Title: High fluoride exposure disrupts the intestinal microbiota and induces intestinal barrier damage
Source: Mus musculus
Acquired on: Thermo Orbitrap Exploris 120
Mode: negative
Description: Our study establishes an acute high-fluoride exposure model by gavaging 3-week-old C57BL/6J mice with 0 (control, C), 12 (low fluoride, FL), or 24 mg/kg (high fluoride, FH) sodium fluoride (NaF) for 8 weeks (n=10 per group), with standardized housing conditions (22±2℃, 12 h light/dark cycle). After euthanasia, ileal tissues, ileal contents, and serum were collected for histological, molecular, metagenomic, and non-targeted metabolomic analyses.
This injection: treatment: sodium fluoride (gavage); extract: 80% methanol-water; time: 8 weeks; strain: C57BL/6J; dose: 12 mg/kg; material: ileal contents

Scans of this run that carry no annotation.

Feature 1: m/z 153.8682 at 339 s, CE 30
#|Peak m/z|Abundance
1|153.8683|1000
2|153.9009|7

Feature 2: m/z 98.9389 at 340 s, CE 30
#|Peak m/z|Abundance
1|55.0188|9
2|98.9389|1000

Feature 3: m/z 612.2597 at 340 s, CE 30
#|Peak m/z|Abundance
1|116.9282|1000
2|117.9284|20

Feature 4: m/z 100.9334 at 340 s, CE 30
#|Peak m/z|Abundance
1|99.9256|10
2|100.9333|1000

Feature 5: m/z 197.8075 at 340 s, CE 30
#|Peak m/z|Abundance
1|160.8418|248
2|162.8388|625
3|197.8076|1000

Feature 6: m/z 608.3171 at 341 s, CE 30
#|Peak m/z|Abundance
1|112.9854|1000
2|152.9958|30
3|480.3048|21
4|548.2327|32
5|561.5059|20

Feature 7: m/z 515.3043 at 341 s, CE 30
#|Peak m/z|Abundance
1|279.2323|17
2|515.3021|1000

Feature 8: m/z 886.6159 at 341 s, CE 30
#|Peak m/z|Abundance
1|224.0683|27
2|255.2323|315
3|391.2839|1000
4|392.2873|50
5|480.3083|429
6|481.3115|21

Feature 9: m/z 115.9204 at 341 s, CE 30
#|Peak m/z|Abundance
1|99.9256|73
2|115.9205|1000

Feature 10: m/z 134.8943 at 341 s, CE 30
#|Peak m/z|Abundance
1|134.8659|33
2|134.8942|1000
3|134.9153|5
4|134.9215|7

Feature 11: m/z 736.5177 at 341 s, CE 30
#|Peak m/z|Abundance
1|277.2180|6
2|279.2319|8
3|736.5166|1000

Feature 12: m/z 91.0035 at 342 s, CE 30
#|Peak m/z|Abundance
1|44.9981|1000

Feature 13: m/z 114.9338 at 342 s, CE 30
#|Peak m/z|Abundance
1|97.9313|16
2|99.9254|18
3|114.9338|1000

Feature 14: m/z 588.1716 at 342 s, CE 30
#|Peak m/z|Abundance
1|99.9256|663
2|100.9336|99
3|116.9281|220
4|132.9054|1000
5|168.9422|78
6|183.9706|82
7|184.9783|78
8|197.9499|108
9|198.9401|138
10|210.9575|426
11|211.9650|144
12|227.9416|129
13|228.9691|79
14|242.9294|82
15|336.2216|76
16|425.1404|102
17|426.1469|106
18|441.1177|74

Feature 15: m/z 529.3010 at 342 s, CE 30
#|Peak m/z|Abundance
1|59.0138|62
2|71.0136|49
3|75.0087|114
4|85.0294|91
5|95.0135|33
6|99.0087|64
7|103.0034|49
8|113.0242|375
9|116.9284|97
10|117.0193|38
11|175.0251|68
12|205.0715|53
13|249.0609|133
14|255.2323|221
15|267.0716|146
16|279.2324|1000
17|480.3087|93
18|529.3004|606

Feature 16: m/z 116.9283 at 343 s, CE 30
#|Peak m/z|Abundance
1|99.9255|15
2|116.9282|1000

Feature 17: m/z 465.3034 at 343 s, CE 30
#|Peak m/z|Abundance
1|96.9599|74
2|465.3023|1000

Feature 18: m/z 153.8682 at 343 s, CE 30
#|Peak m/z|Abundance
1|153.8682|1000

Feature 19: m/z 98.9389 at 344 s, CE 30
#|Peak m/z|Abundance
1|97.9313|10
2|98.9073|8
3|98.9389|1000
4|99.0086|9

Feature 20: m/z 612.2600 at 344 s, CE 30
#|Peak m/z|Abundance
1|116.9283|1000
2|117.9283|24
3|354.2642|24
4|355.2679|36

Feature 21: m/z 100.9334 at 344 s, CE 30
#|Peak m/z|Abundance
1|99.9256|10
2|100.9333|1000

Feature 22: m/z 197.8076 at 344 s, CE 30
#|Peak m/z|Abundance
1|160.8417|229
2|162.8387|630
3|197.8074|1000

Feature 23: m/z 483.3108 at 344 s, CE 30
#|Peak m/z|Abundance
1|100.9334|37
2|116.9284|29
3|152.9955|31
4|202.7943|6
5|255.2322|150
6|256.2365|8
7|256.9863|7
8|262.0480|5
9|283.9603|5
10|320.1668|5
11|343.9385|5
12|426.1209|5
13|439.1781|6
14|483.3113|1000

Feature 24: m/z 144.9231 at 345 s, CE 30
#|Peak m/z|Abundance
1|100.9333|1000

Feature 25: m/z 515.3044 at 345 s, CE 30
#|Peak m/z|Abundance
1|100.9336|5
2|253.0922|7
3|279.2319|51
4|515.3024|1000

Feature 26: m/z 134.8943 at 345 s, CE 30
#|Peak m/z|Abundance
1|134.8675|26
2|134.8943|1000
3|134.9216|8

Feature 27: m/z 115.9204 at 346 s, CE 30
#|Peak m/z|Abundance
1|99.9256|68
2|115.9204|1000

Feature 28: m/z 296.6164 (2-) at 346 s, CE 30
#|Peak m/z|Abundance
1|96.9601|36
2|134.8944|48
3|135.8947|12
4|278.2190|13
5|296.6160|1000
6|496.2732|32
7|497.2748|8

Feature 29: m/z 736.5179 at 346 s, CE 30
#|Peak m/z|Abundance
1|116.9282|8
2|277.2169|7
3|279.2332|6
4|736.5168|1000

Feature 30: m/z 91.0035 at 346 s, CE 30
#|Peak m/z|Abundance
1|44.9981|1000

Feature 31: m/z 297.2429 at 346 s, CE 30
#|Peak m/z|Abundance
1|134.8946|7
2|297.2422|1000

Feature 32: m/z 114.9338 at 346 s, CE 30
#|Peak m/z|Abundance
1|97.9312|20
2|99.9260|16
3|114.9338|1000

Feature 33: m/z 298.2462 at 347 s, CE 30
#|Peak m/z|Abundance
1|134.8943|12
2|298.2455|1000

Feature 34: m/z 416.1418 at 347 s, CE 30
#|Peak m/z|Abundance
1|99.9255|58
2|103.9124|46
3|118.8994|118
4|119.9072|136
5|135.9019|62
6|334.1591|42
7|336.1741|31
8|344.1425|20
9|350.1534|61
10|354.1422|25
11|360.1374|67
12|362.1539|277
13|378.1485|114
14|380.1645|1000
15|381.1658|25
16|396.1595|334
17|416.1414|88

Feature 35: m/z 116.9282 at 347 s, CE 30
#|Peak m/z|Abundance
1|99.9255|15
2|116.9282|1000

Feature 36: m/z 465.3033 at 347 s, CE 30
#|Peak m/z|Abundance
1|96.9599|73
2|465.3023|1000

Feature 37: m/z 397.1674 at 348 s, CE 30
#|Peak m/z|Abundance
1|100.9333|270
2|101.9335|232
3|102.9312|249
4|116.9282|244
5|117.9283|246
6|118.9256|225
7|319.1591|74
8|323.1517|93
9|335.1577|73
10|337.1698|265
11|345.1390|87
12|351.1489|44
13|355.1821|53
14|361.1458|62
15|362.1479|70
16|363.1489|1000
17|380.1594|49
18|381.1595|805

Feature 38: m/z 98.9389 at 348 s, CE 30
#|Peak m/z|Abundance
1|97.9310|10
2|98.9389|1000

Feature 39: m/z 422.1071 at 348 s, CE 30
#|Peak m/z|Abundance
1|125.8729|732
2|183.8777|82
3|196.8866|84
4|211.9084|25
5|238.9331|35
6|239.9417|34
7|252.9489|89
8|253.9569|22
9|306.9954|61
10|308.0033|306
11|321.0103|111
12|335.0261|24
13|349.0411|30
14|363.0559|21
15|377.0695|25
16|386.1314|43
17|392.0956|26
18|422.1070|1000

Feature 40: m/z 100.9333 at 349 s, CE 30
#|Peak m/z|Abundance
1|99.9256|9
2|100.9333|1000

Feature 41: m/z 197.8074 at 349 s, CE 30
#|Peak m/z|Abundance
1|160.8418|237
2|162.8387|636
3|197.8074|1000

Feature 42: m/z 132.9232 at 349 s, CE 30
#|Peak m/z|Abundance
1|100.9334|222
2|115.9204|1000
3|116.9203|26
4|132.9228|400

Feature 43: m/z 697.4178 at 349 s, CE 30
#|Peak m/z|Abundance
1|116.9283|388
2|279.1628|35
3|279.2328|25
4|295.2278|32
5|297.2427|322
6|323.1520|452
7|325.1681|95
8|351.1464|1000
9|352.1474|20
10|353.1622|171
11|354.1761|20
12|355.1776|38
13|399.1663|21
14|649.3969|141
15|650.4110|25
16|651.4135|195

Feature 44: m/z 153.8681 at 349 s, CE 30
#|Peak m/z|Abundance
1|153.8683|1000

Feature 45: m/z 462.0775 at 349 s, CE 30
#|Peak m/z|Abundance
1|61.9884|55
2|96.9598|51
3|113.0245|38
4|127.8701|306
5|129.8671|92
6|162.8387|65
7|164.8356|356
8|198.8846|36
9|310.0004|143
10|311.9975|70
11|323.0080|45
12|375.2629|35
13|393.2761|66
14|423.1025|44
15|424.1040|1000
16|425.1084|85
17|426.1024|530
18|426.2662|58

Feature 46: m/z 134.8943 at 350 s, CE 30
#|Peak m/z|Abundance
1|134.8676|22
2|134.8943|1000
3|134.9214|7

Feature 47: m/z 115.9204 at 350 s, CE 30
#|Peak m/z|Abundance
1|99.9256|69
2|115.9204|1000

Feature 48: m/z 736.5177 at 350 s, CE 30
#|Peak m/z|Abundance
1|116.9280|6
2|279.2327|8
3|736.5168|1000

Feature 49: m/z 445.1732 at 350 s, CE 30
#|Peak m/z|Abundance
1|86.9384|135
2|100.9337|39
3|102.9335|120
4|147.0451|68
5|164.0714|306
6|165.0750|55
7|277.1458|62
8|309.1722|62
9|309.2798|48
10|323.1521|1000
11|325.1669|136
12|351.1463|970
13|353.1596|191
14|355.1770|109

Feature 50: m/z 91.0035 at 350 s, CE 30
#|Peak m/z|Abundance
1|44.9981|1000

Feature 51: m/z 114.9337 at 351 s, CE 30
#|Peak m/z|Abundance
1|97.9310|15
2|99.9254|24
3|114.9338|1000

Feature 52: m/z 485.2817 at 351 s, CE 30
#|Peak m/z|Abundance
1|53.9211|40
2|100.9328|6
3|485.2798|1000

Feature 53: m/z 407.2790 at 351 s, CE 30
#|Peak m/z|Abundance
1|99.9250|10
2|100.9331|7
3|116.9278|21
4|345.2775|5
5|389.1721|6
6|407.2742|1000

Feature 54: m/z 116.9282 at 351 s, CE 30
#|Peak m/z|Abundance
1|99.9255|15
2|116.9282|1000

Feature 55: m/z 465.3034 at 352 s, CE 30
#|Peak m/z|Abundance
1|96.9599|81
2|465.3026|1000

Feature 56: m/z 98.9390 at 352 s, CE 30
#|Peak m/z|Abundance
1|97.9311|12
2|98.9068|6
3|98.9389|1000
4|99.0083|7

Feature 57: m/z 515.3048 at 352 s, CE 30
#|Peak m/z|Abundance
1|64.0446|7
2|100.9332|10
3|116.9292|7
4|238.9242|7
5|279.2311|7
6|291.0924|6
7|303.7776|6
8|338.9424|7
9|515.3023|1000

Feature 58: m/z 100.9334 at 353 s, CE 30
#|Peak m/z|Abundance
1|99.9257|9
2|100.9333|1000

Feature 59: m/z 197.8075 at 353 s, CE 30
#|Peak m/z|Abundance
1|160.8418|225
2|162.8387|624
3|197.8075|1000

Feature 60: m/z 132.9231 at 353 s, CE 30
#|Peak m/z|Abundance
1|100.9334|215
2|115.9204|1000
3|116.9206|35
4|132.9230|416
